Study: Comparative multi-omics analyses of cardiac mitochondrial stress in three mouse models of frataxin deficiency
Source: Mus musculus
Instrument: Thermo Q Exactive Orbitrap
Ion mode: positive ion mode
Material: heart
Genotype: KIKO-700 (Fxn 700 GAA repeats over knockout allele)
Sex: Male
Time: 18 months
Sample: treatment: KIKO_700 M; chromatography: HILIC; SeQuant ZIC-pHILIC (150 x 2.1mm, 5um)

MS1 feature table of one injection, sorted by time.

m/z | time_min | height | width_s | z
203.126 | 7.44 | 2.4e4 | 35 | -
212.104 | 7.46 | 1.1e5 | 13 | -
146.019 | 7.46 | 8.7e4 | 43 | -
227.139 | 7.46 | 6.1e4 | 37 | -
294.155 | 7.46 | 5.0e4 | 23 | -
263.032 | 7.46 | 4.4e4 | 24 | -
318.078 | 7.46 | 4.1e4 | 12 | -
236.075 | 7.46 | 3.7e4 | 9 | -
394.064 | 7.46 | 3.0e4 | 9 | -
193.002 | 7.46 | 2.9e4 | 63 | -
440.312 | 7.46 | 2.9e4 | 10 | -
98.060 | 7.46 | 2.7e4 | 30 | -
122.547 | 7.48 | 9.7e4 | 5 | -
162.076 | 7.48 | 9.0e4 | 14 | -
180.979 | 7.48 | 7.8e4 | 72 | -
176.120 | 7.48 | 5.3e4 | 9 | -
102.034 | 7.48 | 3.2e4 | 22 | -
197.961 | 7.48 | 2.8e4 | 13 | -
145.134 | 7.48 | 2.7e4 | 79 | -
322.006 | 7.51 | 4.5e4 | 13 | -
101.107 | 7.51 | 3.0e4 | 59 | -
266.006 | 7.51 | 2.9e4 | 18 | -
340.997 | 7.51 | 2.9e4 | 16 | -
223.042 | 7.51 | 2.7e4 | 10 | -
302.974 | 7.51 | 2.7e4 | 14 | -
148.061 | 7.51 | 2.7e4 | 21 | -
128.954 | 7.53 | 1.9e5 | 16 | -
339.018 | 7.53 | 1.1e5 | 35 | -
239.019 | 7.53 | 9.3e4 | 23 | -
379.995 | 7.53 | 7.2e4 | 13 | -
304.008 | 7.53 | 6.7e4 | 16 | -
297.007 | 7.53 | 6.7e4 | 14 | -
364.017 | 7.53 | 6.0e4 | 14 | -
730.168 | 7.53 | 5.8e4 | 14 | -
297.991 | 7.53 | 5.2e4 | 18 | -
245.186 | 7.53 | 4.9e4 | 14 | -
329.007 | 7.53 | 4.5e4 | 16 | -
108.081 | 7.53 | 4.4e4 | 34 | -
147.055 | 7.53 | 4.3e4 | 88 | -
288.032 | 7.53 | 4.3e4 | 10 | -
190.050 | 7.53 | 4.2e4 | 77 | -
338.968 | 7.53 | 3.6e4 | 9 | -
197.009 | 7.53 | 3.6e4 | 14 | -
165.066 | 7.53 | 3.2e4 | 68 | -
243.161 | 7.53 | 3.1e4 | 35 | -
337.984 | 7.53 | 3.0e4 | 10 | -
164.107 | 7.53 | 2.9e4 | 28 | -
183.033 | 7.53 | 2.9e4 | 12 | -
224.980 | 7.53 | 2.8e4 | 19 | -
208.025 | 7.53 | 2.8e4 | 19 | -
221.021 | 7.53 | 2.6e4 | 21 | -
196.035 | 7.53 | 2.4e4 | 19 | -
262.982 | 7.55 | 2.0e5 | 17 | -
206.028 | 7.55 | 1.9e5 | 37 | -
104.992 | 7.55 | 1.9e5 | 56 | -
171.077 | 7.55 | 1.5e5 | 16 | -
179.995 | 7.55 | 6.9e4 | 22 | -
144.982 | 7.55 | 6.5e4 | 87 | -
344.985 | 7.55 | 4.2e4 | 12 | -
404.994 | 7.55 | 3.4e4 | 9 | -
420.971 | 7.55 | 2.8e4 | 8 | -
154.086 | 7.55 | 2.5e4 | 72 | -
247.004 | 7.57 | 1.3e5 | 14 | -
178.087 | 7.57 | 5.5e4 | 16 | -
100.039 | 7.57 | 4.8e4 | 74 | -
220.971 | 7.57 | 3.8e4 | 18 | -
265.956 | 7.57 | 3.2e4 | 10 | -
189.124 | 7.57 | 2.7e4 | 32 | -
224.051 | 7.57 | 2.6e4 | 53 | -
186.996 | 7.59 | 4.8e4 | 35 | -
211.997 | 7.59 | 4.2e4 | 14 | -
140.034 | 7.59 | 3.9e4 | 78 | -
254.997 | 7.59 | 3.6e4 | 28 | -
207.124 | 7.59 | 2.8e4 | 64 | -
106.046 | 7.59 | 2.8e4 | 12 | -
217.098 | 7.59 | 2.8e4 | 17 | -
268.999 | 7.59 | 2.6e4 | 13 | -
141.102 | 7.59 | 2.6e4 | 6 | -
181.037 | 7.62 | 3.7e4 | 41 | -
342.018 | 7.62 | 3.2e4 | 15 | -
175.108 | 7.62 | 2.8e4 | 14 | -
207.081 | 7.64 | 7.0e4 | 42 | -
174.113 | 7.64 | 4.6e4 | 28 | -
367.017 | 7.64 | 3.8e4 | 17 | -
200.034 | 7.64 | 2.7e4 | 37 | -
118.123 | 7.64 | 2.7e4 | 53 | -
162.113 | 7.66 | 2.9e5 | 14 | 1
196.108 | 7.66 | 1.6e5 | 18 | -
141.066 | 7.66 | 1.4e5 | 29 | -
161.071 | 7.66 | 4.1e4 | 90 | -
275.160 | 7.66 | 2.7e4 | 8 | -
266.031 | 7.68 | 1.8e5 | 14 | -
250.054 | 7.68 | 1.5e5 | 15 | 1
150.055 | 7.68 | 8.6e4 | 34 | -
149.019 | 7.68 | 7.1e4 | 15 | -
291.030 | 7.68 | 5.9e4 | 12 | -
290.135 | 7.68 | 3.1e4 | 12 | -
244.050 | 7.68 | 3.1e4 | 10 | -
228.073 | 7.68 | 3.0e4 | 13 | -
284.030 | 7.68 | 2.7e4 | 12 | -
258.109 | 7.68 | 2.7e4 | 13 | -
294.228 | 7.68 | 2.4e4 | 21 | -
307.008 | 7.70 | 8.6e4 | 15 | -
192.102 | 7.70 | 5.9e4 | 15 | -
160.037 | 7.70 | 5.7e4 | 12 | -
366.074 | 7.70 | 3.8e4 | 14 | -
348.079 | 7.70 | 3.2e4 | 14 | -
194.103 | 7.72 | 2.9e5 | 12 | 1
326.084 | 7.72 | 8.4e4 | 15 | -
159.092 | 7.72 | 6.5e4 | 14 | -
326.040 | 7.72 | 4.1e4 | 17 | -
288.057 | 7.72 | 3.1e4 | 12 | -
151.057 | 7.72 | 2.9e4 | 14 | -
83.058 | 7.72 | 2.7e4 | 21 | -
227.061 | 7.72 | 2.5e4 | 32 | -
176.092 | 7.74 | 1.5e5 | 15 | -
118.065 | 7.74 | 6.2e4 | 18 | -
304.071 | 7.74 | 5.9e4 | 17 | -
185.092 | 7.74 | 3.7e4 | 78 | -
284.071 | 7.74 | 3.0e4 | 9 | -
351.053 | 7.74 | 2.5e4 | 10 | -
113.048 | 7.74 | 2.4e4 | 10 | -
342.061 | 7.76 | 1.2e5 | 14 | -
509.161 | 7.76 | 1.1e5 | 9 | 1
158.081 | 7.76 | 6.2e4 | 43 | -
245.090 | 7.76 | 4.8e4 | 9 | -
365.128 | 7.76 | 4.7e4 | 14 | -
158.118 | 7.76 | 3.8e4 | 60 | -
367.144 | 7.76 | 3.7e4 | 10 | -
424.064 | 7.76 | 3.7e4 | 19 | -
357.152 | 7.76 | 3.6e4 | 9 | -
324.034 | 7.76 | 2.6e4 | 8 | -
104.053 | 7.79 | 1.8e5 | 13 | -
146.060 | 7.79 | 1.7e5 | 17 | -
282.049 | 7.79 | 1.7e5 | 10 | -
270.059 | 7.79 | 1.1e5 | 13 | -
249.061 | 7.79 | 9.3e4 | 17 | -
303.066 | 7.79 | 9.2e4 | 18 | -
144.081 | 7.79 | 8.5e4 | 17 | -
223.997 | 7.79 | 5.0e4 | 13 | -
170.060 | 7.79 | 4.4e4 | 15 | -
159.100 | 7.79 | 4.3e4 | 84 | -
287.088 | 7.79 | 4.2e4 | 19 | -
392.095 | 7.79 | 4.2e4 | 8 | -
247.067 | 7.79 | 4.0e4 | 17 | -
122.060 | 7.79 | 3.8e4 | 74 | -
325.047 | 7.79 | 3.6e4 | 18 | -
300.033 | 7.79 | 3.1e4 | 13 | -
359.038 | 7.79 | 3.0e4 | 9 | -
337.056 | 7.79 | 2.9e4 | 8 | -
414.077 | 7.79 | 2.8e4 | 5 | -
386.062 | 7.79 | 2.6e4 | 10 | -
224.113 | 7.81 | 2.6e5 | 15 | 1
220.118 | 7.81 | 2.6e5 | 15 | 1
289.053 | 7.81 | 1.1e5 | 13 | -
194.023 | 7.81 | 1.1e5 | 13 | -
311.035 | 7.81 | 1.0e5 | 12 | -
383.088 | 7.81 | 8.1e4 | 15 | -
157.134 | 7.81 | 5.9e4 | 100 | -
186.185 | 7.81 | 5.6e4 | 103 | -
248.027 | 7.81 | 5.5e4 | 13 | -
288.093 | 7.81 | 5.0e4 | 13 | -
352.012 | 7.81 | 5.0e4 | 10 | -
227.223 | 7.81 | 3.9e4 | 69 | -
273.076 | 7.81 | 3.8e4 | 13 | -
270.009 | 7.81 | 3.8e4 | 13 | -
262.069 | 7.81 | 3.6e4 | 9 | -
322.081 | 7.81 | 3.3e4 | 14 | -
156.139 | 7.81 | 3.3e4 | 95 | -
132.081 | 7.81 | 3.2e4 | 15 | -
155.118 | 7.81 | 3.0e4 | 85 | -
328.114 | 7.81 | 2.8e4 | 14 | -
208.082 | 7.81 | 2.8e4 | 41 | -
336.034 | 7.81 | 2.7e4 | 10 | -
123.040 | 7.81 | 2.4e4 | 11 | -
232.049 | 7.83 | 1.3e5 | 14 | -
254.031 | 7.83 | 9.8e4 | 15 | -
151.058 | 7.83 | 5.2e4 | 10 | -
130.123 | 7.83 | 3.3e4 | 52 | -
314.010 | 7.83 | 3.0e4 | 13 | -
202.015 | 7.83 | 3.0e4 | 13 | -
255.091 | 7.83 | 2.7e4 | 8 | -
207.081 | 7.85 | 6.8e4 | 31 | -
188.128 | 7.85 | 5.8e4 | 40 | -
123.079 | 7.85 | 3.4e4 | 69 | -
230.140 | 7.87 | 9.5e4 | 73 | -
123.092 | 7.87 | 5.1e4 | 36 | -
150.078 | 7.87 | 3.9e4 | 62 | -
106.086 | 7.87 | 2.8e4 | 43 | -
229.177 | 7.87 | 2.5e4 | 24 | -
176.071 | 7.87 | 2.4e4 | 26 | -
108.068 | 7.87 | 2.4e4 | 26 | -
172.120 | 7.89 | 6.7e4 | 16 | -
174.039 | 7.89 | 6.6e4 | 14 | -
180.102 | 7.89 | 4.6e4 | 33 | -
152.107 | 7.89 | 2.9e4 | 23 | -
131.082 | 7.91 | 1.3e5 | 69 | -
138.092 | 7.91 | 9.6e4 | 27 | -
120.056 | 7.91 | 6.4e4 | 79 | -
103.123 | 7.91 | 5.8e4 | 25 | -
168.066 | 7.91 | 4.8e4 | 87 | -
114.071 | 7.91 | 3.8e4 | 40 | -
153.090 | 7.91 | 3.7e4 | 37 | -
117.114 | 7.91 | 3.6e4 | 40 | -
75.055 | 7.91 | 2.8e4 | 78 | -
136.049 | 7.94 | 2.6e4 | 42 | -
165.114 | 7.96 | 6.1e4 | 71 | -
132.139 | 7.96 | 3.3e4 | 18 | -
140.070 | 7.96 | 3.3e4 | 68 | -
83.058 | 7.96 | 2.8e4 | 20 | -
300.192 | 7.96 | 2.5e4 | 16 | -
129.102 | 7.98 | 1.2e5 | 154 | -
201.052 | 7.98 | 1.1e5 | 11 | -
368.979 | 7.98 | 4.5e4 | 24 | -
200.122 | 8.00 | 1.4e5 | 14 | -
152.057 | 8.00 | 1.3e5 | 18 | -
227.087 | 8.00 | 1.1e5 | 17 | -
282.026 | 8.00 | 3.8e4 | 16 | -
327.018 | 8.00 | 3.4e4 | 21 | -
172.116 | 8.00 | 3.3e4 | 78 | -
305.163 | 8.00 | 3.2e4 | 15 | -
199.108 | 8.00 | 3.1e4 | 75 | -
197.961 | 8.00 | 3.1e4 | 25 | -
378.133 | 8.00 | 2.5e4 | 11 | -
302.974 | 8.00 | 2.5e4 | 17 | -
244.112 | 8.02 | 3.1e5 | 12 | 1
282.120 | 8.02 | 2.1e5 | 20 | 1
160.134 | 8.02 | 1.4e5 | 15 | -
302.117 | 8.02 | 5.9e4 | 14 | -
339.134 | 8.02 | 5.5e4 | 15 | -
266.094 | 8.02 | 4.3e4 | 14 | -
198.124 | 8.02 | 4.1e4 | 17 | -
141.048 | 8.02 | 3.5e4 | 12 | -
150.092 | 8.02 | 3.2e4 | 75 | -
374.996 | 8.02 | 3.1e4 | 15 | -
206.068 | 8.02 | 2.5e4 | 48 | -
135.003 | 8.04 | 1.6e5 | 25 | -
117.066 | 8.04 | 4.1e4 | 64 | -
201.124 | 8.04 | 4.0e4 | 60 | -
330.060 | 8.04 | 3.5e4 | 9 | -
420.332 | 8.04 | 2.7e4 | 68 | -
237.039 | 8.04 | 2.5e4 | 21 | -
295.063 | 8.04 | 2.4e4 | 15 | -
193.119 | 8.06 | 8.1e4 | 17 | -
259.123 | 8.06 | 3.9e4 | 14 | -
344.985 | 8.06 | 3.4e4 | 29 | -
292.992 | 8.08 | 1.2e5 | 21 | -
120.102 | 8.08 | 1.2e5 | 19 | -
277.015 | 8.08 | 7.8e4 | 22 | -
307.025 | 8.08 | 6.7e4 | 20 | -
353.051 | 8.08 | 6.3e4 | 22 | -
465.015 | 8.08 | 2.7e4 | 15 | -
265.956 | 8.08 | 2.6e4 | 14 | -
357.250 | 8.08 | 2.4e4 | 17 | -
236.038 | 8.10 | 2.3e5 | 24 | -
252.016 | 8.10 | 2.2e5 | 22 | -
217.119 | 8.10 | 6.6e4 | 15 | -
369.029 | 8.10 | 6.0e4 | 21 | -
398.989 | 8.10 | 5.2e4 | 20 | -
252.066 | 8.10 | 5.1e4 | 20 | -
353.001 | 8.10 | 4.9e4 | 25 | -
323.003 | 8.10 | 4.9e4 | 19 | -
195.012 | 8.10 | 4.6e4 | 24 | -
250.981 | 8.10 | 3.6e4 | 19 | -
180.066 | 8.10 | 2.7e4 | 53 | -
359.018 | 8.10 | 2.7e4 | 17 | -
193.144 | 8.10 | 2.6e4 | 64 | -
235.093 | 8.10 | 2.6e4 | 10 | -
128.046 | 8.10 | 2.5e4 | 24 | -
190.108 | 8.12 | 7.8e4 | 83 | -
134.071 | 8.12 | 3.6e4 | 77 | -
234.134 | 8.12 | 3.5e4 | 17 | -
154.061 | 8.12 | 3.4e4 | 73 | -
80.948 | 8.12 | 2.9e4 | 53 | -
114.063 | 8.12 | 2.8e4 | 32 | -
198.011 | 8.12 | 2.6e4 | 21 | -
230.034 | 8.14 | 6.6e4 | 19 | -
211.039 | 8.14 | 5.9e4 | 20 | -
166.108 | 8.16 | 1.6e5 | 16 | -
182.118 | 8.16 | 9.5e4 | 48 | -
194.085 | 8.16 | 5.7e4 | 46 | -
239.139 | 8.16 | 5.1e4 | 25 | -
311.041 | 8.16 | 4.9e4 | 20 | -
238.036 | 8.16 | 4.2e4 | 25 | -
76.076 | 8.16 | 2.5e4 | 52 | -
154.098 | 8.16 | 2.4e4 | 11 | -
187.108 | 8.18 | 2.1e5 | 14 | -
383.012 | 8.18 | 7.7e4 | 22 | -
238.988 | 8.18 | 4.9e4 | 30 | -
174.076 | 8.18 | 3.6e4 | 77 | -
98.060 | 8.18 | 2.5e4 | 42 | -
131.118 | 8.20 | 6.1e4 | 73 | -
328.002 | 8.20 | 3.8e4 | 21 | -
181.037 | 8.20 | 3.0e4 | 11 | -
144.138 | 8.20 | 2.9e4 | 83 | -
228.099 | 8.20 | 2.7e4 | 11 | -
257.075 | 8.22 | 1.1e5 | 18 | -
228.028 | 8.22 | 3.7e4 | 14 | -
287.042 | 8.22 | 3.0e4 | 11 | -
147.077 | 8.22 | 2.7e4 | 69 | -
188.092 | 8.22 | 2.5e4 | 21 | -
216.123 | 8.24 | 1.5e5 | 14 | -
265.060 | 8.24 | 1.1e5 | 14 | -
273.049 | 8.24 | 3.1e4 | 10 | -
83.063 | 8.24 | 2.4e4 | 6 | -
170.118 | 8.24 | 2.4e4 | 22 | -
246.095 | 8.27 | 1.9e5 | 12 | -
94.065 | 8.27 | 1.8e5 | 22 | -
101.071 | 8.27 | 9.3e4 | 100 | -
320.040 | 8.27 | 5.5e4 | 12 | -
212.128 | 8.27 | 4.9e4 | 23 | -
129.139 | 8.27 | 2.9e4 | 54 | -
219.134 | 8.27 | 2.7e4 | 10 | -
206.046 | 8.29 | 1.1e5 | 14 | -
249.082 | 8.29 | 8.9e4 | 12 | -
103.087 | 8.29 | 6.8e4 | 69 | -
181.036 | 8.29 | 3.4e4 | 11 | -
177.066 | 8.29 | 3.3e4 | 72 | -
183.033 | 8.29 | 3.2e4 | 57 | -
255.091 | 8.29 | 2.4e4 | 22 | -
189.074 | 8.31 | 3.0e5 | 10 | -
146.165 | 8.31 | 2.8e5 | 67 | -
215.139 | 8.31 | 1.9e5 | 12 | -
215.223 | 8.31 | 1.5e5 | 74 | -
263.086 | 8.31 | 1.4e5 | 16 | 1
158.165 | 8.31 | 6.8e4 | 64 | -
304.062 | 8.31 | 5.4e4 | 18 | -
168.123 | 8.31 | 3.9e4 | 68 | -
251.185 | 8.31 | 3.7e4 | 84 | -
112.087 | 8.31 | 3.7e4 | 68 | -
145.097 | 8.31 | 3.5e4 | 78 | -
267.134 | 8.31 | 3.2e4 | 10 | -
191.082 | 8.31 | 2.7e4 | 74 | -
380.098 | 8.31 | 2.5e4 | 9 | -
159.113 | 8.33 | 2.0e5 | 28 | -
257.081 | 8.33 | 1.5e5 | 11 | -
203.224 | 8.33 | 1.3e5 | 55 | -
301.107 | 8.33 | 9.0e4 | 14 | -
171.090 | 8.33 | 7.0e4 | 11 | -
214.057 | 8.33 | 5.7e4 | 16 | -
119.084 | 8.33 | 5.6e4 | 15 | -
109.076 | 8.33 | 5.0e4 | 82 | -
314.139 | 8.33 | 4.9e4 | 9 | -
268.061 | 8.33 | 4.5e4 | 15 | -
160.145 | 8.33 | 3.8e4 | 11 | -
252.083 | 8.33 | 3.3e4 | 10 | -
147.113 | 8.33 | 2.7e4 | 78 | -
192.075 | 8.35 | 3.2e5 | 11 | -
279.063 | 8.35 | 1.6e5 | 14 | -
162.050 | 8.35 | 7.5e4 | 11 | -
250.051 | 8.35 | 4.6e4 | 10 | -
119.016 | 8.35 | 3.1e4 | 10 | -
130.061 | 8.35 | 3.0e4 | 55 | -
182.093 | 8.35 | 2.6e4 | 36 | -
312.123 | 8.37 | 7.6e4 | 9 | -
118.090 | 8.37 | 6.9e4 | 14 | -
213.124 | 8.37 | 6.1e4 | 46 | -
286.033 | 8.37 | 4.4e4 | 14 | -
118.092 | 8.37 | 4.3e4 | 9 | -
241.142 | 8.37 | 4.1e4 | 17 | -
163.050 | 8.37 | 4.0e4 | 75 | -
263.137 | 8.37 | 3.9e4 | 14 | -
334.105 | 8.37 | 3.7e4 | 9 | -
348.071 | 8.37 | 3.2e4 | 30 | -
224.051 | 8.37 | 3.0e4 | 26 | -
240.089 | 8.37 | 2.8e4 | 6 | -
238.087 | 8.37 | 2.7e4 | 10 | -
255.065 | 8.39 | 3.2e5 | 15 | -
277.090 | 8.39 | 1.2e5 | 11 | -
186.088 | 8.39 | 9.5e4 | 11 | -
113.071 | 8.39 | 7.0e4 | 94 | -
241.168 | 8.39 | 3.9e4 | 5 | -
147.169 | 8.39 | 3.0e4 | 48 | -
140.046 | 8.39 | 2.7e4 | 85 | -
241.145 | 8.39 | 2.7e4 | 12 | -
282.038 | 8.39 | 2.7e4 | 9 | -
130.123 | 8.39 | 2.4e4 | 12 | -
205.119 | 8.41 | 3.4e5 | 11 | -
322.055 | 8.41 | 3.2e5 | 12 | -
70.065 | 8.41 | 2.3e5 | 14 | -
214.039 | 8.41 | 8.7e4 | 14 | -
277.048 | 8.41 | 8.0e4 | 14 | -
198.088 | 8.41 | 6.6e4 | 10 | -
242.152 | 8.41 | 5.2e4 | 12 | -
423.094 | 8.41 | 5.2e4 | 16 | -
164.092 | 8.41 | 4.6e4 | 16 | -
328.063 | 8.41 | 4.4e4 | 11 | -
170.082 | 8.41 | 4.0e4 | 18 | -
244.079 | 8.41 | 3.6e4 | 17 | -
179.082 | 8.41 | 3.0e4 | 16 | -
392.149 | 8.41 | 2.9e4 | 7 | -
146.981 | 8.41 | 2.8e4 | 66 | -
156.102 | 8.41 | 2.7e4 | 93 | -
338.087 | 8.41 | 2.6e4 | 5 | -
274.060 | 8.41 | 2.5e4 | 7 | -
219.098 | 8.43 | 3.0e5 | 12 | 1
239.088 | 8.43 | 1.9e5 | 15 | -
241.080 | 8.43 | 1.4e5 | 11 | -
116.067 | 8.43 | 1.3e5 | 9 | -
174.149 | 8.43 | 1.2e5 | 14 | -
